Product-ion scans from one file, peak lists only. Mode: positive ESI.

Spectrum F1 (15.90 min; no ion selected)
186.40   33
188.20   67
196.00   33
208.00   33
211.17   67
214.20   100
228.30   67
230.00   67
242.30   67
416.60   100

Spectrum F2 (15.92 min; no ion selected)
202.10   29
202.90   100
207.70   29
208.04   43
208.50   43
214.00   29
216.10   29
230.30   29
268.20   43
416.30   57

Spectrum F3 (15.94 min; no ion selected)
200.10   50
207.90   100
208.20   100
209.50   50
214.00   50
224.80   75
225.50   50
229.30   50
252.20   50
276.70   50

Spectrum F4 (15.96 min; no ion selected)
201.87   50
210.70   50
211.03   100
214.23   50
214.40   75
219.60   50
223.40   50
228.20   50
245.90   100
288.60   75

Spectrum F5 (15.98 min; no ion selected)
189.10   67
190.20   67
196.00   67
207.60   67
209.10   67
213.30   67
213.90   67
219.30   100
316.50   100
350.40   100

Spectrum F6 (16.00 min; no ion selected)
203.80   75
208.04   75
208.40   75
213.90   50
271.30   50
281.20   100
311.40   50
343.30   50
344.60   50
356.40   50

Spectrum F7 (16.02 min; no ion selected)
206.20   67
208.10   100
213.00   33
218.90   50
236.90   33
244.40   50
251.10   33
271.10   50
277.10   33
287.10   33

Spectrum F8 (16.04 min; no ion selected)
189.00   67
189.90   67
208.20   100
211.10   100
212.90   100
288.50   100
316.20   100
354.30   100
367.70   100
412.90   100

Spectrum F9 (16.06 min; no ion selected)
198.90   50
202.33   50
203.80   75
207.90   50
208.10   75
208.40   100
213.00   50
217.20   50
250.90   50
330.70   75

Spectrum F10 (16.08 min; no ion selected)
188.10   50
203.00   50
206.00   50
207.90   50
210.80   50
223.00   50
282.50   75
290.30   100
357.50   75
420.40   75

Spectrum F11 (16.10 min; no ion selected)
186.10   50
199.15   50
207.80   100
208.06   75
209.20   50
215.70   50
228.10   50
231.00   50
236.20   50
255.90   50

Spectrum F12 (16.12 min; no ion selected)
204.00   100
219.00   40
223.30   40
275.60   40
281.50   40
296.40   40
308.40   40
337.00   60
343.60   40
359.90   80

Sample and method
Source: Homo sapiens
Acquired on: ABI Sciex 5500 QTrap
Method: HILIC, ZIC-HILIC, triple-quadrupole precursor ion scan m/z 85
Dose: 1 nM
Material: breast cancer cells
Treatment: TVB-2640
Time: 24 h
Medium: RPMI-1640 with 10% dialyzed FBS
Strain: BT-474
Dataset: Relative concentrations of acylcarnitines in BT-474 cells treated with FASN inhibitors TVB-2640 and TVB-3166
